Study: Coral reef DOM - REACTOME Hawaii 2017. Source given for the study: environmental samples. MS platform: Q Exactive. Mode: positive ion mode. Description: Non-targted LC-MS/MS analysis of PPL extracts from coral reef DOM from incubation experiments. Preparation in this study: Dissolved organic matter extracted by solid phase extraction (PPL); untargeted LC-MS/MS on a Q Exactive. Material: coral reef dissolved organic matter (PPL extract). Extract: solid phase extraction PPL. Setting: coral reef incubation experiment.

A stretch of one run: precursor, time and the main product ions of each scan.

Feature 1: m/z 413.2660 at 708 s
	87.0440   0.101
	188.0907   0.052
	189.0153   0.077
	272.9634   0.068
	301.1397   0.122
	305.2479   0.061
	372.1664   0.105
	413.2626   1.000

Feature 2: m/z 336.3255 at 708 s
	81.0701   0.864
	83.0855   0.482
	90.9766   0.372
	93.0699   0.204
	95.0855   1.000
	97.1011   0.456
	105.0699   0.164
	107.0854   0.212
	109.1011   0.828
	111.1168   0.161
	121.1011   0.407
	123.1168   0.397
	135.1168   0.197
	147.1167   0.166
	158.9641   0.202
	301.2884   0.478
	319.2989   0.911
	336.3280   0.297

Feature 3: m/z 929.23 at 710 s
	91.0574   0.356
	149.0446   0.054
	167.0558   0.168
	285.0090   0.068
	286.0085   0.060
	287.0078   0.054
	299.0607   0.156
	300.0613   0.073
	355.0695   0.090
	356.0726   0.085
	357.0681   0.201
	358.0667   0.077
	359.0275   0.048
	360.0271   0.057
	361.0256   0.065
	362.0251   0.059
	419.9953   0.067
	929.2225   1.000

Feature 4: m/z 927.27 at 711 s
	91.0573   1.000
	167.0562   0.281
	223.0638   0.240
	225.0433   0.180
	285.0093   0.405
	286.0089   0.356
	287.0061   0.325
	299.0612   0.409
	300.0618   0.305
	301.0585   0.202
	355.0700   0.538
	356.0703   0.380
	357.0690   0.543
	358.0709   0.254
	359.0290   0.431
	360.0284   0.368
	361.0258   0.336
	371.1049   0.129

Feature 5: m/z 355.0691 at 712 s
	75.0263   0.023
	91.0573   1.000
	93.0367   0.024
	114.0734   0.029
	266.9977   0.033
	268.9778   0.237
	285.0091   0.860
	303.0198   0.099
	355.0700   0.573

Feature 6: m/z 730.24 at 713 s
	91.0575   0.082
	137.0005   0.120
	167.0554   0.039
	211.0194   0.117
	223.0643   0.034
	285.0087   0.053
	285.0373   0.521
	286.0384   0.303
	299.0609   0.064
	355.0699   0.086
	359.0623   0.030
	361.0303   0.026
	429.0897   0.028
	467.1021   0.531
	468.1028   0.917
	541.1196   0.286
	542.1210   1.000
	616.1375   0.040

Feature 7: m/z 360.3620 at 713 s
	91.0542   0.365
	268.2995   0.234
	360.3627   1.000

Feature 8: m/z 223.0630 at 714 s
	91.0573   0.042
	115.9718   0.024
	207.0325   0.102
	209.0108   0.093
	214.8551   0.023
	223.0637   1.000

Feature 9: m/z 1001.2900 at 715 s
	91.0574   1.000
	167.0553   0.375
	225.0430   0.208
	268.9779   0.144
	285.0091   0.553
	286.0099   0.258
	287.0066   0.272
	299.0610   0.583
	300.0616   0.356
	301.0591   0.276
	355.0700   0.563
	356.0708   0.503
	357.0687   0.444
	358.0710   0.158
	359.0288   0.446
	360.0294   0.406
	361.0257   0.320
	447.3467   0.158

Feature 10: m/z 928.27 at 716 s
	91.0574   1.000
	93.0542   0.121
	167.0555   0.323
	225.0429   0.205
	285.0085   0.360
	286.0083   0.204
	287.0066   0.298
	299.0607   0.384
	300.0626   0.239
	301.0581   0.283
	355.0695   0.418
	356.0700   0.318
	357.0676   0.484
	358.0681   0.156
	359.0282   0.276
	360.0287   0.247
	361.0263   0.470
	431.0860   0.133

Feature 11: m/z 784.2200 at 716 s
	91.0574   0.683
	149.0447   0.085
	167.0553   0.233
	223.0637   0.410
	225.0426   0.321
	227.0220   0.093
	247.0449   0.095
	268.9778   0.129
	281.0516   0.108
	285.0091   0.607
	297.0821   0.081
	299.0611   0.824
	307.0104   0.086
	355.0698   1.000
	359.0287   0.489
	371.1017   0.255
	373.0809   0.097
	429.0889   0.195

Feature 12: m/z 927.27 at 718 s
	91.0574   1.000
	167.0555   0.251
	225.0422   0.123
	285.0085   0.522
	286.0098   0.244
	287.0078   0.293
	299.0601   0.507
	300.0616   0.335
	301.0592   0.368
	355.0694   0.585
	356.0684   0.521
	357.0674   0.526
	358.0701   0.228
	359.0279   0.342
	360.0304   0.439
	361.0241   0.377
	371.1011   0.132
	431.0865   0.110

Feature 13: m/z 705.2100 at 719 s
	91.0574   1.000
	167.0555   0.278
	223.0634   0.206
	224.0638   0.174
	225.0425   0.204
	285.0078   0.279
	286.0097   0.290
	287.0060   0.230
	299.0608   0.316
	300.0613   0.249
	301.0601   0.328
	355.0693   0.235
	356.0717   0.438
	357.0682   0.439
	358.0688   0.320
	360.0293   0.304
	361.0270   0.344
	362.0269   0.240

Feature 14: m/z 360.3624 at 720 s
	91.0542   0.374
	268.2996   0.233
	360.3627   1.000

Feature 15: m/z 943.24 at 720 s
	91.0574   0.694
	167.0552   0.236
	237.0791   0.364
	238.0797   0.220
	239.0755   0.310
	285.0095   0.197
	287.0068   0.232
	299.0605   0.205
	300.0607   0.093
	301.0595   0.254
	302.0587   0.161
	355.0698   0.246
	356.0695   0.214
	357.0694   0.284
	358.0694   0.276
	360.0285   0.177
	361.0267   0.276
	943.2406   1.000

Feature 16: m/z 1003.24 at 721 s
	91.0574   0.563
	149.0452   0.078
	167.0557   0.234
	285.0100   0.095
	287.0074   0.103
	299.0626   0.107
	300.0612   0.106
	301.0594   0.103
	355.0709   0.237
	356.0707   0.082
	357.0678   0.240
	358.0674   0.063
	359.0285   0.106
	360.0286   0.069
	361.0277   0.071
	362.0271   0.093
	447.3477   0.090
	1003.2408   1.000

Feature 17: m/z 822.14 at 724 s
	91.0574   0.927
	149.0450   0.305
	167.0552   1.000
	223.0638   0.102
	225.0433   0.120
	239.0946   0.293
	285.0081   0.121
	299.0606   0.549
	344.9765   0.257
	355.0694   0.236
	400.9812   0.096
	415.0356   0.135
	418.9943   0.561
	460.9516   0.274
	475.0057   0.094
	489.0546   0.301
	534.9653   0.121
	608.9927   0.113

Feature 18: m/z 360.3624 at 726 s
	91.0542   0.401
	268.2994   0.264
	360.3626   1.000

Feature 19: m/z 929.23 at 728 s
	80.0915   0.043
	91.0573   0.406
	96.1071   0.047
	167.0556   0.124
	223.0634   0.093
	299.0617   0.105
	300.0601   0.068
	301.0589   0.058
	355.0706   0.089
	356.0699   0.098
	357.0695   0.107
	377.4044   0.051
	759.4388   0.064
	789.5059   0.064
	929.2255   1.000

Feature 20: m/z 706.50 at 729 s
	182.0599   0.022
	327.0771   0.106
	383.1409   0.250
	439.2038   0.558
	491.7284   0.023
	495.2660   1.000
	551.3287   0.602
	607.3913   0.550
	663.4567   0.423

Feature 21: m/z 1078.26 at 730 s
	91.0573   0.459
	91.9199   0.049
	93.0540   0.060
	167.0554   0.082
	285.0082   0.066
	299.0603   0.218
	301.0587   0.120
	356.0690   0.071
	357.0653   0.213
	358.0688   0.078
	359.0264   0.070
	359.0671   0.096
	361.0269   0.082
	1078.2610   1.000

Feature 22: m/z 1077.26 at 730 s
	91.0574   0.965
	149.0446   0.103
	167.0555   0.359
	225.0426   0.114
	285.0092   0.368
	286.0092   0.175
	287.0059   0.332
	299.0624   0.324
	300.0624   0.275
	301.0583   0.398
	355.0700   0.337
	356.0710   0.379
	357.0671   0.500
	358.0691   0.183
	359.0284   0.289
	360.0295   0.263
	361.0259   0.378
	1077.2649   1.000

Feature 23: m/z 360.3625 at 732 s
	91.0542   0.394
	268.2997   0.243
	360.3628   1.000

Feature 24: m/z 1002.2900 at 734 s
	91.0574   1.000
	167.0557   0.352
	223.0636   0.187
	225.0428   0.217
	285.0088   0.493
	286.0095   0.195
	287.0069   0.363
	299.0613   0.664
	300.0607   0.259
	301.0602   0.348
	355.0696   0.562
	356.0711   0.416
	357.0684   0.666
	358.0698   0.183
	359.0280   0.464
	360.0294   0.349
	361.0274   0.581
	431.0843   0.180

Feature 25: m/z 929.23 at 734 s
	91.0573   0.341
	93.0549   0.053
	167.0551   0.069
	169.0533   0.057
	239.0957   0.053
	277.2972   0.056
	279.3474   0.056
	285.0083   0.075
	287.0081   0.076
	299.0612   0.193
	301.0594   0.081
	355.0740   0.064
	356.0718   0.083
	357.0675   0.088
	361.0268   0.078
	362.0270   0.078
	432.0877   0.062
	929.2241   1.000

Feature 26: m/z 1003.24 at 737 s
	91.0574   0.680
	167.0558   0.165
	285.0085   0.161
	287.0080   0.218
	288.0065   0.075
	299.0627   0.293
	300.0618   0.198
	301.0591   0.236
	302.0612   0.064
	355.0707   0.198
	356.0713   0.304
	357.0681   0.220
	358.0687   0.161
	359.0274   0.136
	360.0284   0.167
	361.0267   0.213
	362.0274   0.084
	1003.2452   1.000

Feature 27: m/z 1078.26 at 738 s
	91.0574   0.389
	167.0557   0.061
	223.0641   0.065
	285.0092   0.070
	287.0079   0.104
	299.0587   0.077
	300.0625   0.077
	301.0600   0.099
	355.0713   0.228
	356.0705   0.075
	357.0674   0.264
	358.0693   0.067
	359.0265   0.081
	359.0670   0.071
	361.0267   0.093
	362.0289   0.068
	363.0275   0.056
	1078.2638   1.000

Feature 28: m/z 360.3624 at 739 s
	91.0542   0.357
	268.2997   0.243
	360.3626   1.000

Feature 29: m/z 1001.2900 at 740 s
	91.0574   1.000
	167.0555   0.303
	225.0427   0.188
	285.0088   0.465
	286.0092   0.293
	287.0073   0.172
	299.0612   0.608
	300.0621   0.320
	301.0588   0.197
	355.0701   0.671
	356.0706   0.553
	357.0684   0.469
	358.0705   0.185
	359.0284   0.463
	360.0294   0.349
	361.0273   0.312
	372.1021   0.170
	431.0850   0.141

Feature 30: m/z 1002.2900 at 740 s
	91.0573   1.000
	149.0452   0.132
	167.0553   0.443
	223.0634   0.142
	285.0087   0.344
	286.0104   0.188
	287.0069   0.207
	299.0602   0.504
	300.0631   0.272
	301.0583   0.380
	355.0706   0.442
	356.0703   0.309
	357.0682   0.451
	358.0682   0.172
	359.0286   0.348
	361.0264   0.359
	431.0866   0.142
	447.3459   0.152
